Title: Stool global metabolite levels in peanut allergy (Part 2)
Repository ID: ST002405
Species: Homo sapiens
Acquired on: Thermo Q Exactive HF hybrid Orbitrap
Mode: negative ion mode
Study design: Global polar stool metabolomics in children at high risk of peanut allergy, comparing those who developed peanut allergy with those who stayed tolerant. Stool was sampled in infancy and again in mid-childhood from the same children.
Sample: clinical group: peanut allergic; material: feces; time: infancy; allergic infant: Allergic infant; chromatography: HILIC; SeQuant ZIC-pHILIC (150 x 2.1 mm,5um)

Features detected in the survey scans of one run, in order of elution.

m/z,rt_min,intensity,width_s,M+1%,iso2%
490.175,12.34,4.1e4,8,-,-
480.184,12.38,1.7e5,11,-,-
139.000,12.38,1.5e5,10,-,-
73.040,12.38,5.1e4,14,-,-
77.893,12.38,4.9e4,18,-,-
77.836,12.38,4.0e4,17,-,-
116.719,12.40,2.7e5,13,-,-
146.607,12.40,2.6e5,14,-,-
117.319,12.40,2.6e5,14,-,-
147.453,12.40,2.5e5,16,-,-
117.998,12.40,1.5e5,14,-,-
172.976,12.40,1.4e5,12,-,-
85.029,12.40,1.3e5,18,-,-
104.034,12.40,1.2e5,8,-,-
77.946,12.40,9.0e4,12,-,-
145.050,12.40,8.8e4,41,-,-
116.743,12.40,8.5e4,16,-,-
146.641,12.40,6.1e4,19,-,-
77.944,12.40,4.8e4,16,-,-
86.366,12.40,4.8e4,12,-,-
96.229,12.40,4.7e4,17,-,-
77.881,12.40,4.2e4,19,-,-
77.825,12.40,3.9e4,14,-,-
139.001,12.42,2.4e5,14,-,-
85.028,12.42,2.3e5,23,-,-
113.023,12.42,1.8e5,17,-,-
117.004,12.42,1.4e5,18,-,-
117.295,12.42,1.1e5,16,-,-
117.002,12.42,8.6e4,17,-,-
147.419,12.42,8.5e4,14,-,-
107.881,12.42,4.8e4,20,-,-
86.363,12.42,4.2e4,17,-,-
144.975,12.45,2.9e5,47,-,-
131.071,12.45,1.6e5,34,-,-
245.114,12.45,1.4e5,12,-,-
147.999,12.45,1.4e5,16,-,-
116.973,12.45,1.3e5,14,-,-
117.035,12.45,9.5e4,6,-,-
147.007,12.45,9.4e4,9,-,-
164.071,12.45,8.6e4,25,-,-
128.035,12.45,8.6e4,19,-,-
154.061,12.45,7.8e4,27,-,-
121.029,12.47,1.3e5,9,-,-
102.055,12.47,1.0e5,19,-,-
96.969,12.47,9.5e4,8,-,-
317.049,12.47,9.0e4,12,-,-
147.001,12.47,7.9e4,17,-,-
171.040,12.47,6.2e4,8,-,-
107.882,12.47,5.9e4,15,-,-
221.972,12.49,1.1e5,17,-,-
89.038,12.49,6.2e4,26,-,-
76.969,12.49,5.1e4,39,-,-
166.014,12.51,2.2e5,29,-,-
230.013,12.51,8.3e4,11,-,-
166.054,12.51,8.1e4,16,-,-
115.076,12.51,7.7e4,31,-,-
341.109,12.51,7.4e4,27,-,-
103.050,12.51,6.1e4,9,-,-
104.034,12.51,4.8e4,6,-,-
509.148,12.53,6.0e4,32,-,-
503.161,12.53,5.0e4,6,-,-
146.608,12.53,4.8e4,8,-,-
174.985,12.53,4.4e4,15,-,-
613.140,12.53,4.3e4,5,-,-
71.013,12.53,4.3e4,8,-,-
94.996,12.53,4.2e4,18,-,-
111.019,12.53,4.2e4,6,-,-
163.061,12.55,2.9e5,39,-,-
146.057,12.55,6.3e4,10,-,-
156.942,12.55,5.1e4,6,-,-
96.976,12.55,4.8e4,16,-,-
292.086,12.55,4.5e4,10,-,-
172.957,12.55,4.2e4,7,-,-
115.039,12.55,4.0e4,23,-,-
253.050,12.58,8.8e4,13,-,-
143.034,12.58,5.6e4,12,-,-
129.055,12.58,5.1e4,9,-,-
123.901,12.58,4.8e4,10,-,-
105.935,12.58,4.0e4,10,-,-
451.136,12.60,4.6e4,14,-,-
122.967,12.60,4.1e4,9,-,-
173.009,12.62,2.7e5,12,-,-
147.063,12.62,1.6e5,13,-,-
253.032,12.62,8.1e4,13,-,-
135.066,12.62,4.3e4,13,-,-
167.997,12.64,1.4e5,13,-,-
268.086,12.64,9.4e4,13,-,-
117.055,12.64,7.0e4,19,-,-
115.076,12.64,6.7e4,12,-,-
144.981,12.64,5.6e4,10,-,-
550.162,12.64,5.1e4,14,-,-
94.963,12.64,4.6e4,7,-,-
89.008,12.64,4.5e4,23,-,-
233.078,12.66,9.5e4,17,-,-
145.045,12.66,7.4e4,15,-,-
275.125,12.66,6.8e4,14,-,-
131.034,12.66,4.6e4,9,-,-
190.035,12.66,4.5e4,14,-,-
355.088,12.66,4.4e4,26,-,-
111.019,12.66,4.1e4,12,-,-
146.998,12.69,1.1e5,14,-,-
690.332,12.69,4.1e4,17,50,-
87.044,12.71,1.2e5,26,-,-
112.040,12.71,4.7e4,10,-,-
123.901,12.71,4.3e4,15,-,-
91.039,12.71,4.2e4,18,-,-
160.025,12.73,2.3e5,13,-,-
357.104,12.73,1.7e5,16,11,-
175.024,12.73,1.7e5,14,-,-
156.943,12.73,7.6e4,20,-,-
344.194,12.73,6.5e4,16,17,-
96.976,12.73,4.2e4,17,-,-
128.035,12.73,4.1e4,13,-,-
166.957,12.75,5.5e4,26,-,-
117.055,12.77,5.4e4,17,-,-
144.983,12.77,5.3e4,9,-,-
93.034,12.79,1.3e5,25,-,-
261.028,12.79,7.7e4,16,-,-
115.039,12.79,4.6e4,15,-,-
170.056,12.79,4.3e4,15,-,-
122.967,12.79,4.1e4,9,-,-
179.001,12.84,1.0e5,14,-,-
102.055,12.84,6.2e4,6,-,-
115.076,12.86,5.7e4,8,-,-
103.021,12.86,5.5e4,6,-,-
239.016,12.88,1.4e5,15,7,9
247.031,12.90,1.3e5,15,-,-
179.056,12.90,9.3e4,16,-,-
396.115,12.90,8.6e4,31,19,-
635.230,12.90,4.1e4,32,-,-
122.967,12.90,4.0e4,36,-,-
154.062,12.90,4.0e4,23,-,-
300.352,12.92,7.9e4,6,-,-
115.076,12.95,7.6e4,19,-,-
101.060,12.95,5.7e4,20,-,-
103.022,12.97,1.8e5,13,-,-
102.983,12.97,7.9e4,6,-,-
205.035,12.99,1.5e5,13,7,-
146.045,13.02,7.9e4,28,-,-
132.985,13.04,2.7e5,7,-,-
133.040,13.04,2.1e5,4,-,-
103.039,13.04,5.5e4,20,-,-
96.976,13.04,4.0e4,24,-,-
101.060,13.07,6.4e4,16,-,-
143.034,13.07,4.2e4,21,-,-
91.039,13.07,3.9e4,27,-,-
128.035,13.09,4.1e4,41,-,-
300.352,13.11,2.0e5,9,-,-
634.228,13.11,1.3e5,38,-,-
117.055,13.11,6.5e4,12,-,-
202.119,13.11,4.5e4,19,-,-
163.024,13.13,1.8e5,24,5,20
71.013,13.13,1.0e5,7,-,-
145.050,13.13,5.8e4,41,-,-
200.986,13.13,5.5e4,16,-,-
156.943,13.13,4.6e4,15,-,-
165.055,13.13,4.4e4,12,-,-
115.025,13.13,4.4e4,12,-,-
135.065,13.13,4.3e4,23,-,-
113.024,13.13,4.3e4,20,-,-
129.055,13.13,4.0e4,19,-,-
132.650,13.15,7.7e4,10,-,-
824.267,13.15,7.4e4,13,28,-
712.228,13.15,4.7e4,26,-,-
143.107,13.20,1.8e5,334,-,-
630.225,13.20,1.1e5,21,33,-
71.013,13.20,9.4e4,8,-,-
102.055,13.20,6.6e4,36,-,-
101.060,13.20,6.5e4,18,-,-
154.996,13.20,4.0e4,17,-,-
123.901,13.20,3.9e4,45,-,-
121.029,13.22,1.3e5,57,-,-
344.619,13.22,1.2e5,18,34,-
171.138,13.22,5.3e4,24,-,-
528.194,13.22,4.9e4,21,-,-
129.055,13.22,4.6e4,39,-,-
93.000,13.22,4.4e4,29,-,-
94.963,13.22,4.3e4,27,-,-
114.980,13.22,4.2e4,12,-,-
143.034,13.22,3.9e4,15,-,-
592.186,13.24,1.5e5,25,28,5
121.021,13.24,1.2e5,13,-,-
612.214,13.24,1.1e5,25,27,-
115.076,13.24,8.0e4,36,-,-
89.008,13.24,5.4e4,19,-,-
382.136,13.24,5.4e4,19,-,-
122.024,13.24,4.1e4,14,-,-
111.044,13.24,4.1e4,10,-,-
689.922,13.24,4.0e4,13,15,-
720.220,13.24,3.9e4,19,-,-
300.349,13.26,7.3e4,5,-,-
132.030,13.26,7.0e4,14,-,-
98.024,13.26,4.6e4,25,-,-
92.021,13.26,4.3e4,61,-,-
165.019,13.28,9.1e4,16,-,-
164.071,13.28,5.2e4,10,-,-
273.157,13.28,4.7e4,14,-,-
103.039,13.28,4.6e4,9,-,-
165.055,13.28,4.5e4,26,-,-
130.501,13.30,4.3e4,8,-,-
91.039,13.30,4.2e4,29,-,-
71.013,13.32,5.0e4,8,-,-
89.009,13.32,4.7e4,20,-,-
262.011,13.32,4.4e4,18,-,-
117.055,13.35,7.3e4,19,-,-
355.088,13.37,1.2e5,21,15,-
102.055,13.37,5.6e4,51,-,-
90.027,13.37,4.9e4,59,-,-
166.957,13.37,4.5e4,25,-,-
753.241,13.39,1.2e5,18,25,10
156.942,13.39,5.9e4,22,-,-
274.141,13.41,1.5e5,17,-,-
151.040,13.41,5.0e4,26,-,-
130.501,13.41,5.0e4,12,-,-
171.138,13.41,4.7e4,25,-,-
203.067,13.41,4.2e4,16,-,-
264.055,13.44,1.7e5,13,9,4
117.055,13.44,7.0e4,21,-,-
132.030,13.46,7.1e4,30,-,-
101.060,13.46,5.5e4,11,-,-
129.019,13.48,5.0e4,15,-,-
221.060,13.50,1.1e5,13,-,-
161.009,13.50,6.6e4,12,-,-
217.119,13.50,5.2e4,14,-,-
146.045,13.50,4.9e4,9,-,-
245.125,13.52,1.2e5,14,10,-
258.029,13.55,2.3e5,23,-,-
191.019,13.55,2.2e5,13,5,-
185.009,13.55,1.9e5,12,6,-
242.052,13.55,1.5e5,10,-,-
165.040,13.55,6.6e4,13,-,-
103.039,13.55,5.6e4,31,-,-
263.038,13.55,4.3e4,17,-,-
235.076,13.57,2.3e5,14,7,4
89.038,13.59,4.4e4,9,-,-
845.314,13.63,4.9e4,14,44,11
122.967,13.65,5.0e4,23,-,-
165.040,13.65,4.7e4,43,-,-
747.267,13.67,6.1e4,20,28,-
809.276,13.67,4.5e4,19,29,-
231.941,13.74,5.8e4,18,-,-
100.039,13.74,4.7e4,15,-,-
213.985,13.76,1.6e5,14,3,6
808.272,13.76,1.3e5,20,-,-
317.147,13.76,1.2e5,15,-,-
971.319,13.76,5.4e4,19,48,17
909.319,13.76,4.5e4,19,45,-
289.115,13.78,7.6e4,14,10,-
101.060,13.78,6.1e4,16,-,-
91.039,13.82,4.0e4,29,-,-
103.039,13.84,5.1e4,32,-,-
131.071,13.88,1.5e5,356,-,-
115.076,13.88,9.4e4,21,-,-
317.099,13.88,8.5e4,12,-,-
117.055,13.88,6.5e4,20,-,-
122.967,13.88,5.8e4,43,-,-
657.236,13.88,5.2e4,18,71,-
92.021,13.88,4.4e4,55,-,-
89.039,13.88,4.2e4,14,-,-
353.073,13.90,3.9e4,27,18,-
199.969,13.95,8.0e4,14,-,-
188.939,13.97,5.1e4,81,-,-
241.058,13.99,1.5e5,12,7,-
95.979,13.99,6.9e4,132,-,-
712.215,14.02,4.6e4,22,26,12
96.976,14.02,4.0e4,20,-,-
275.089,14.04,2.8e5,11,8,-
567.124,14.04,9.9e4,21,18,-
852.298,14.04,6.0e4,30,39,-
172.957,14.04,4.1e4,78,-,-
665.215,14.06,5.5e4,38,-,-
91.039,14.08,4.3e4,19,-,-
368.059,14.13,9.2e4,16,-,-
117.055,14.15,6.8e4,20,-,-
115.076,14.19,7.9e4,15,-,-
166.957,14.19,7.5e4,81,-,-
203.056,14.21,7.6e4,14,7,-
203.103,14.24,2.3e5,11,5,-
164.071,14.24,6.5e4,98,-,-
98.024,14.24,4.8e4,86,-,-
129.055,14.24,4.2e4,30,11,-
87.044,14.26,1.6e5,107,-,-
121.029,14.26,1.3e5,80,-,-
111.019,14.28,3.9e4,18,-,-
103.039,14.33,4.9e4,20,-,-
91.039,14.37,4.5e4,20,-,-
93.000,14.37,4.2e4,9,-,-
117.055,14.39,6.7e4,27,-,-
101.060,14.39,6.0e4,56,-,-
115.076,14.44,7.2e4,27,10,-
73.028,14.48,2.9e5,33,-,-
90.027,14.48,7.9e4,77,-,-
89.008,14.48,4.8e4,15,-,-
96.976,14.50,4.8e4,15,-,-
527.185,14.54,6.2e4,30,45,-
292.050,14.56,5.7e4,12,13,-
857.812,14.56,5.3e4,16,-,-
322.060,14.56,5.2e4,12,19,-
100.039,14.56,4.0e4,28,-,-
101.023,14.58,1.2e5,65,-,-
91.039,14.58,4.5e4,18,-,-
165.019,14.58,4.1e4,29,-,-
443.048,14.60,1.3e5,25,14,-
203.019,14.60,4.0e4,15,-,-
96.976,14.62,4.0e4,9,-,-
101.060,14.64,7.2e4,52,-,-
275.089,14.66,5.2e4,14,-,-
89.039,14.68,4.8e4,35,-,-
111.019,14.68,4.0e4,14,-,-
129.055,14.68,3.9e4,33,-,-
246.062,14.71,1.1e5,15,9,-
274.141,14.71,6.2e4,15,-,-
122.967,14.73,6.0e4,19,-,-
171.139,14.73,5.4e4,90,-,-
115.039,14.73,4.2e4,40,-,-
117.055,14.75,5.6e4,10,-,-
803.293,14.75,5.3e4,24,82,-
92.021,14.75,4.7e4,42,-,-
814.298,14.75,4.1e4,16,71,-
96.976,14.81,6.5e4,7,-,-
261.073,14.83,5.4e4,10,-,-
96.976,14.87,5.6e4,4,-,-
278.034,14.87,4.9e4,10,-,-
221.030,14.89,5.4e4,14,-,-
129.055,14.89,4.8e4,10,-,-
168.981,14.89,4.6e4,10,-,-
105.935,14.89,4.3e4,13,-,-
97.958,14.91,5.4e4,13,-,-
102.055,14.91,4.6e4,37,-,-
93.000,14.91,4.5e4,75,-,-
128.035,14.91,4.0e4,22,-,-
336.859,14.94,6.7e4,13,-,-
318.997,14.94,6.0e4,9,-,-
314.877,14.94,4.5e4,12,-,-
330.014,14.94,4.1e4,9,-,-
111.019,14.94,4.1e4,20,-,-
97.959,14.94,3.9e4,15,-,-
174.937,14.96,5.6e4,10,-,-
195.927,14.96,5.2e4,8,-,-
194.879,14.98,4.5e4,8,-,-
152.917,15.00,1.4e5,15,-,-
117.055,15.00,6.4e4,18,-,-
168.963,15.00,6.1e4,8,-,-
288.987,15.00,5.3e4,8,-,-
517.141,15.00,4.8e4,28,-,-
151.039,15.00,3.9e4,15,-,-
232.046,15.02,1.0e5,14,13,-
238.891,15.02,8.2e4,15,-,-
180.942,15.02,6.7e4,18,-,-
192.910,15.02,5.0e4,24,-,-
260.873,15.02,4.2e4,17,-,-
158.934,15.04,1.3e5,20,-,-
294.993,15.04,4.8e4,9,-,-
300.350,15.04,4.1e4,14,-,-
111.008,15.07,2.9e5,11,4,-
115.076,15.07,8.8e4,29,-,-
224.906,15.07,4.6e4,13,-,-
73.028,15.09,2.8e5,24,-,-
129.019,15.09,1.6e5,11,-,-
91.039,15.09,5.2e4,17,-,-
191.067,15.11,1.5e5,9,7,-
85.028,15.11,5.0e4,18,-,-
128.034,15.13,4.4e4,21,-,-
191.068,15.15,1.3e5,7,8,-
92.021,15.15,4.6e4,29,-,-
87.008,15.17,1.1e5,14,-,-
175.065,15.19,2.2e5,8,-,-
95.005,15.19,5.1e4,14,-,-
89.038,15.19,4.7e4,10,-,-
117.055,15.21,6.5e4,13,-,-
190.972,15.23,1.4e5,16,-,-
213.001,15.23,1.1e5,20,-,-
166.054,15.23,9.7e4,24,-,-
246.977,15.23,6.9e4,16,-,-
103.039,15.23,5.5e4,98,-,-
165.055,15.23,5.0e4,12,-,-
80.964,15.23,4.0e4,131,-,-
205.035,15.25,2.2e5,17,9,-
122.967,15.25,6.5e4,23,-,-
89.008,15.25,5.7e4,25,-,-
151.039,15.25,5.2e4,86,-,-
94.963,15.25,5.1e4,12,-,-
76.969,15.25,4.9e4,398,-,-
171.139,15.28,6.9e4,77,-,-
98.024,15.28,4.9e4,79,-,-
118.941,15.28,4.5e4,9,-,-
164.071,15.30,6.7e4,46,-,-
115.039,15.30,5.0e4,32,-,-
88.987,15.30,5.0e4,15,-,-
96.976,15.30,4.7e4,11,-,-
176.071,15.30,4.7e4,17,-,-
123.901,15.30,4.4e4,17,-,-
230.982,15.30,4.4e4,15,-,-
258.981,15.30,4.0e4,15,-,-
131.034,15.32,1.3e5,14,-,-
115.076,15.32,8.6e4,11,-,-
80.011,15.32,8.2e4,73,-,-
101.060,15.32,5.4e4,6,-,-
199.170,15.32,4.7e4,67,-,-
87.008,15.34,2.5e5,15,-,-
